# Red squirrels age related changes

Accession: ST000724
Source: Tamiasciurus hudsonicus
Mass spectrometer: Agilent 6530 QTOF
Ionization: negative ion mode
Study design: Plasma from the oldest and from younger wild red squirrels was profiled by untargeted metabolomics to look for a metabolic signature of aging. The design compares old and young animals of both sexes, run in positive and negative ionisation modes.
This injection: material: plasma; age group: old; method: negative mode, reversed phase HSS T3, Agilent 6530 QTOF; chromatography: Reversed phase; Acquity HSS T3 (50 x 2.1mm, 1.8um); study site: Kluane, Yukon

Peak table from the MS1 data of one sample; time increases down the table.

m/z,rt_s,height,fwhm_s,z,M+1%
209.834,888,1.8e3,87,-,-
413.201,888,1.6e3,7,-,-
221.082,888,3.6e3,5,-,-
387.201,888,1.3e3,6,-,-
604.302,890,2.2e3,8,-,-
283.154,890,2.3e3,5,-,-
265.145,891,1.7e3,6,1,26
265.142,891,1.8e3,5,1,25
525.237,892,2.4e3,7,-,-
653.353,893,2.5e3,5,1,46
526.277,894,1.6e3,6,-,-
233.117,894,1.3e3,4,-,-
612.315,895,1.7e3,10,-,-
259.191,897,1.4e3,6,-,-
527.257,898,1.2e3,4,-,-
146.940,899,1.4e3,27,-,-
171.102,900,1.3e3,8,-,-
387.202,900,4.1e3,5,1,22
248.961,901,1.2e3,23,-,-
163.896,902,1.2e3,18,-,-
415.195,902,3.4e3,5,-,-
242.945,903,1.7e3,61,-,-
225.113,903,1.4e3,6,-,-
345.157,904,1.6e3,8,-,-
134.865,905,1.9e3,38,-,-
215.129,905,6.7e3,5,1,16
183.103,905,3.1e3,7,-,-
197.117,905,1.8e3,5,-,-
153.091,906,1.3e3,6,-,-
207.931,907,1.6e3,81,-,-
183.102,908,2.9e3,9,-,-
581.259,908,1.9e3,5,1,33
966.998,909,1.3e3,2,-,-
526.275,909,1.5e3,10,-,-
259.816,910,1.6e3,136,-,-
257.819,911,3.6e3,223,-,-
251.097,911,2.7e3,16,-,-
427.195,911,2.2e3,5,1,23
164.835,911,1.6e3,11,-,-
267.848,911,1.4e3,74,-,-
144.924,911,1.3e3,77,-,-
612.316,912,2.0e3,6,1,31
365.122,912,3.1e3,7,-,-
374.066,912,1.4e3,4,-,-
279.866,912,1.2e3,43,-,-
345.170,913,6.7e3,5,1,26
162.839,913,4.8e3,12,-,-
481.277,913,3.1e3,4,1,25
265.122,913,2.9e3,5,1,16
389.987,913,2.0e3,4,-,-
355.091,913,1.6e3,5,-,-
374.069,913,1.3e3,6,-,-
287.104,913,5.4e3,5,1,20
129.092,913,4.0e3,4,-,-
354.010,913,2.1e3,4,1,30
359.185,913,1.9e3,7,-,-
325.133,913,1.8e3,7,-,-
391.984,913,1.8e3,4,-,-
459.294,913,1.5e3,4,-,-
167.144,913,1.3e3,6,-,-
415.201,913,1.2e3,7,1,28
160.842,914,5.2e3,20,-,-
359.103,914,2.7e3,6,1,28
329.068,914,1.3e3,4,-,-
217.865,914,1.7e3,110,-,-
233.861,914,1.2e3,27,-,-
223.133,915,1.4e3,26,-,-
289.111,916,2.0e3,5,1,25
221.118,917,5.6e3,6,1,21
193.091,917,2.5e3,6,-,-
187.133,917,2.4e3,5,1,13
441.178,918,3.2e3,5,1,24
329.160,922,3.4e3,6,1,18
288.620,923,2.1e3,53,-,-
248.960,923,1.3e3,24,-,-
207.102,926,2.8e3,5,1,14
409.220,927,1.5e3,6,1,26
144.924,927,1.4e3,32,-,-
512.263,927,1.3e3,12,-,-
199.134,928,1.7e3,7,-,-
257.175,928,1.3e3,5,-,-
297.149,929,1.2e3,10,-,-
510.252,930,3.8e3,8,-,-
265.144,930,1.5e3,5,-,-
269.140,931,4.2e3,5,1,26
251.093,931,2.3e3,5,-,-
281.140,931,2.8e3,6,-,-
329.141,932,1.8e3,5,-,-
413.201,932,1.8e3,11,-,-
129.128,933,1.7e3,11,-,-
305.160,934,2.3e3,5,-,-
443.227,934,2.0e3,6,1,34
433.201,934,1.4e3,6,1,29
163.897,935,1.4e3,22,-,-
381.184,936,2.4e3,5,1,35
313.121,936,1.6e3,5,1,27
391.211,937,5.3e3,5,1,27
146.939,937,1.5e3,33,-,-
283.154,938,6.6e3,6,1,19
173.118,938,3.5e3,6,1,17
239.109,938,1.8e3,5,-,-
229.144,939,2.5e3,4,-,-
134.865,939,1.8e3,47,-,-
377.218,939,4.7e3,5,1,21
359.186,940,1.5e3,9,1,23
227.128,943,1.7e3,5,-,-
363.184,943,1.2e3,4,-,-
443.227,944,2.1e3,7,1,34
433.201,944,1.6e3,5,-,-
514.283,945,6.6e3,9,1,30
357.155,945,4.1e3,5,1,35
425.217,945,4.1e3,9,1,29
415.190,946,4.6e3,9,1,20
441.178,946,3.2e3,5,-,-
223.133,947,1.8e3,7,-,-
313.119,948,1.8e3,10,-,-
134.891,950,1.5e3,29,-,-
411.238,950,3.1e3,6,1,25
401.214,950,1.8e3,10,1,29
209.835,950,1.3e3,8,-,-
497.278,950,1.3e3,3,-,-
427.199,951,2.1e3,5,-,-
317.160,951,3.4e3,5,1,22
291.067,951,3.3e3,10,1,23
512.263,954,3.2e3,19,-,-
209.154,955,1.8e3,4,-,-
357.182,955,1.6e3,5,-,-
321.133,955,1.5e3,5,-,-
269.139,956,1.5e3,10,-,-
311.099,956,1.3e3,13,-,-
509.240,957,1.8e3,8,1,41
289.122,957,1.2e3,6,-,-
443.203,959,1.4e3,6,1,30
495.260,960,4.7e3,5,1,36
530.278,960,2.9e3,14,1,36
226.145,962,2.3e3,6,-,-
377.218,962,2.2e3,5,-,-
331.154,962,4.2e3,5,1,22
243.077,963,4.1e3,6,1,12
167.108,963,1.3e3,5,-,-
199.134,963,1.2e3,7,-,-
315.076,963,1.6e3,4,-,-
321.094,963,1.4e3,5,-,-
371.242,963,1.3e3,3,-,-
497.275,964,3.3e3,5,1,35
393.223,964,1.3e3,4,-,-
245.073,964,1.7e3,7,-,-
634.300,967,1.5e3,6,1,38
397.152,968,3.8e3,5,1,20
443.225,968,1.3e3,7,-,-
503.215,968,1.7e3,4,1,27
401.218,969,2.0e3,6,1,33
279.866,969,1.4e3,10,-,-
271.835,970,1.5e3,106,-,-
221.843,971,1.5e3,47,-,-
533.237,972,1.7e3,5,1,34
427.201,973,6.8e3,6,1,24
288.620,974,2.6e3,59,-,-
146.938,974,1.3e3,11,-,-
259.817,976,1.3e3,19,-,-
449.274,977,1.9e3,9,-,-
409.221,977,1.3e3,5,-,-
345.228,977,2.2e3,5,-,-
409.224,977,1.8e3,4,-,-
401.216,978,1.8e3,6,-,-
294.184,978,1.4e3,6,-,-
242.946,981,1.9e3,34,-,-
207.934,981,1.3e3,6,-,-
491.301,981,5.5e3,5,1,33
259.816,983,1.3e3,27,-,-
775.679,984,1.7e3,5,1,26
257.176,985,1.6e3,5,-,-
689.301,985,1.5e3,8,1,36
358.156,987,1.5e3,12,-,-
247.082,987,1.2e3,4,1,27
634.300,988,3.5e3,5,1,37
267.847,988,1.3e3,18,-,-
493.243,989,1.6e3,6,1,43
134.890,990,1.4e3,12,-,-
248.961,990,1.4e3,75,-,-
255.121,992,1.7e3,4,-,-
207.931,992,1.4e3,20,-,-
628.349,993,1.7e3,6,1,39
628.344,993,1.7e3,6,1,41
247.085,994,1.3e3,24,-,-
651.338,995,2.4e3,4,1,41
612.315,995,1.3e3,7,1,43
514.285,995,3.8e3,7,1,38
530.279,995,2.4e3,9,-,-
267.848,996,1.4e3,22,-,-
427.199,998,1.9e3,8,1,32
369.228,998,2.3e3,27,1,28
431.177,999,1.3e3,6,-,-
413.217,999,1.3e3,4,-,-
221.843,1000,1.5e3,44,-,-
511.255,1001,5.3e3,5,1,32
321.168,1002,1.8e3,6,1,31
415.197,1002,1.6e3,9,1,30
211.133,1003,2.5e3,4,1,14
251.126,1004,2.1e3,5,-,-
383.137,1004,1.5e3,7,-,-
495.258,1006,1.3e3,5,-,-
323.186,1006,2.1e3,5,1,29
415.193,1007,1.3e3,3,-,-
190.928,1007,2.4e3,270,-,-
628.346,1008,3.9e3,8,1,34
279.865,1008,1.2e3,5,-,-
594.304,1008,1.9e3,6,1,40
242.946,1008,1.7e3,24,-,-
596.320,1009,3.2e3,5,-,-
345.228,1009,2.4e3,5,1,26
637.359,1010,3.7e3,4,1,37
209.834,1010,1.8e3,36,-,-
207.930,1011,1.3e3,14,-,-
247.129,1013,1.6e3,4,1,22
257.175,1013,5.3e3,5,1,20
242.944,1013,1.7e3,4,-,-
493.244,1014,1.5e3,5,-,-
134.891,1016,1.6e3,23,-,-
347.219,1016,1.2e3,4,-,-
365.210,1016,1.8e3,8,1,25
594.304,1017,1.5e3,5,-,-
596.319,1017,3.1e3,6,1,34
288.618,1017,1.7e3,6,-,-
397.220,1018,1.7e3,6,-,-
201.889,1018,1.4e3,58,-,-
596.322,1018,3.1e3,5,1,34
242.947,1018,1.8e3,6,-,-
379.154,1020,1.6e3,5,-,-
411.166,1020,5.4e3,5,1,19
401.135,1020,1.9e3,6,-,-
267.847,1021,1.3e3,18,-,-
231.160,1021,1.4e3,5,-,-
207.930,1023,1.3e3,12,-,-
498.289,1024,1.9e3,11,1,41
628.348,1024,3.2e3,6,1,31
335.223,1024,2.4e3,5,1,26
327.218,1025,3.0e3,9,-,-
381.228,1025,1.3e3,5,-,-
594.303,1025,1.3e3,6,1,35
413.217,1026,2.2e3,5,1,36
259.816,1026,1.3e3,43,-,-
185.118,1027,5.5e3,9,1,12
239.129,1027,4.0e3,6,1,18
134.864,1027,1.8e3,59,-,-
263.130,1027,1.9e3,5,1,25
592.289,1028,2.1e3,5,1,34
500.231,1029,2.2e3,5,1,32
146.937,1029,1.2e3,28,-,-
345.211,1030,1.8e3,6,1,33
333.207,1031,1.9e3,6,1,22
201.889,1031,1.6e3,20,-,-
365.209,1032,1.7e3,6,1,25
628.347,1033,3.2e3,6,1,36
345.217,1033,1.5e3,4,-,-
295.112,1033,1.4e3,5,-,-
215.164,1034,1.3e3,6,-,-
323.184,1034,5.7e3,5,1,23
331.246,1034,2.5e3,8,-,-
426.067,1034,1.5e3,4,-,-
134.891,1035,1.7e3,21,-,-
331.181,1035,1.6e3,8,1,18
189.095,1036,1.2e3,5,-,-
512.267,1036,1.8e3,9,-,-
514.284,1037,2.2e3,7,-,-
319.176,1038,5.8e3,5,1,17
506.253,1038,2.8e3,5,1,24
651.337,1039,2.0e3,4,-,-
209.833,1039,1.6e3,21,-,-
477.250,1039,1.5e3,5,1,36
347.187,1040,2.1e3,7,1,25
246.076,1040,1.2e3,23,-,-
327.217,1040,2.9e3,7,1,27
514.263,1040,2.1e3,4,-,-
213.149,1041,2.4e3,5,-,-
594.305,1041,7.2e3,5,-,-
248.961,1041,1.4e3,48,-,-
584.275,1042,1.5e3,5,1,52
255.078,1042,2.3e3,7,-,-
333.206,1043,1.4e3,5,-,-
242.946,1046,1.8e3,41,-,-
298.184,1046,2.1e3,5,1,34
427.161,1047,1.8e3,6,1,31
391.180,1047,1.3e3,6,-,-
175.023,1047,3.7e3,22,-,-
584.275,1048,1.4e3,10,-,-
247.085,1049,2.3e3,14,-,-
644.310,1050,1.4e3,6,-,-
245.091,1050,3.5e3,5,-,-
223.111,1050,1.3e3,6,-,-
255.121,1051,6.8e3,6,1,15
141.128,1051,1.3e3,6,-,-
246.079,1054,1.3e3,8,-,-
676.336,1054,1.2e3,8,1,41
211.134,1055,3.6e3,5,1,22
239.164,1055,2.9e3,9,-,-
361.166,1055,2.2e3,5,1,30
329.153,1055,1.7e3,5,-,-
283.155,1055,1.4e3,8,-,-
146.936,1055,1.2e3,9,-,-
219.849,1057,1.4e3,5,-,-
349.201,1058,1.8e3,6,1,26
417.188,1058,1.4e3,4,-,-
323.199,1058,5.9e3,5,1,21
412.088,1058,3.0e3,5,1,23
397.152,1059,4.6e3,5,1,25
345.184,1059,3.3e3,5,1,19
423.200,1059,2.1e3,6,-,-
413.171,1059,1.2e3,3,-,-
423.196,1059,1.4e3,6,-,-
246.074,1060,1.5e3,16,-,-
506.252,1061,2.5e3,6,1,31
541.336,1061,1.8e3,5,1,37
498.288,1062,1.8e3,13,-,-
331.247,1062,1.6e3,6,-,-
463.228,1062,1.4e3,4,1,33
594.305,1062,5.6e3,5,1,32
511.255,1063,1.5e3,7,1,36
495.259,1065,2.6e3,5,1,31
309.171,1067,3.3e3,5,1,26
211.133,1068,1.3e3,5,-,-
249.149,1068,1.2e3,6,-,-
293.176,1070,5.3e3,5,1,22
634.299,1070,2.6e3,6,-,-
265.852,1070,1.8e3,42,-,-
525.271,1071,1.9e3,4,-,-
325.200,1072,1.3e3,11,-,-
491.300,1072,1.3e3,6,-,-
242.947,1073,1.8e3,23,-,-
427.233,1073,1.7e3,5,-,-
331.248,1073,1.6e3,7,-,-
495.259,1075,1.5e3,6,-,-
765.319,1076,1.3e3,4,-,-
662.293,1077,3.0e3,5,1,38
652.272,1077,1.3e3,5,-,-
584.276,1077,5.9e3,4,1,37
349.202,1077,2.3e3,5,1,22
233.121,1078,2.9e3,4,-,-
249.149,1078,1.9e3,6,-,-
247.131,1078,1.5e3,6,-,-
246.075,1079,1.7e3,31,-,-
627.373,1080,2.2e3,5,1,33
417.206,1081,1.4e3,6,-,-
551.324,1081,6.5e3,5,1,35
427.232,1081,1.9e3,6,1,28
506.253,1082,1.8e3,5,1,32
527.285,1082,1.5e3,6,1,34
531.309,1083,3.7e3,5,1,34
612.316,1084,3.4e3,5,1,35
513.272,1084,1.6e3,6,-,-
269.839,1084,2.3e3,169,-,-
331.248,1085,1.6e3,7,-,-
584.276,1085,6.3e3,4,1,30
662.294,1086,3.3e3,5,1,33
209.834,1086,2.0e3,77,-,-
673.308,1087,2.2e3,7,1,41
525.342,1087,2.2e3,5,1,31
248.960,1087,1.5e3,42,-,-
259.191,1088,3.2e3,6,-,-
243.160,1088,4.6e3,4,1,14
327.213,1089,1.6e3,8,-,-
257.175,1090,4.3e3,5,1,16
586.286,1090,3.6e3,10,1,31
664.308,1090,1.6e3,5,1,29
506.253,1090,1.6e3,4,1,31
167.145,1090,1.3e3,6,-,-
146.938,1090,1.3e3,25,-,-
247.083,1090,2.2e3,44,-,-
211.134,1090,1.4e3,5,-,-
329.232,1090,1.2e3,11,-,-
267.848,1091,1.3e3,85,-,-
242.945,1091,1.9e3,23,-,-
309.173,1092,1.3e3,7,-,-
233.120,1093,2.0e3,6,1,16
508.269,1096,2.5e3,5,-,-
339.103,1097,3.2e3,5,1,28
285.126,1098,6.5e3,19,-,-
255.160,1099,2.3e3,4,-,-
281.137,1099,2.1e3,6,-,-
257.175,1099,1.5e3,6,-,-
265.853,1099,1.2e3,9,-,-
207.836,1099,5.3e3,233,-,-
286.131,1099,1.3e3,16,-,-
205.839,1100,5.8e3,371,-,-
405.249,1100,1.5e3,5,-,-
637.358,1100,1.2e3,5,-,-
541.338,1103,5.8e3,4,1,33
531.309,1103,2.0e3,4,1,39
221.946,1103,2.7e3,357,-,-
671.292,1104,3.6e3,10,1,52
325.202,1105,1.6e3,6,-,-
285.206,1107,3.3e3,6,-,-
246.075,1108,1.5e3,58,-,-
328.167,1108,4.2e3,5,1,23
371.173,1108,3.8e3,5,1,33
247.084,1109,1.7e3,12,-,-
477.250,1110,3.5e3,5,1,25
594.305,1110,5.9e3,5,1,32
173.926,1110,1.5e3,41,-,-
219.847,1111,2.4e3,96,-,-
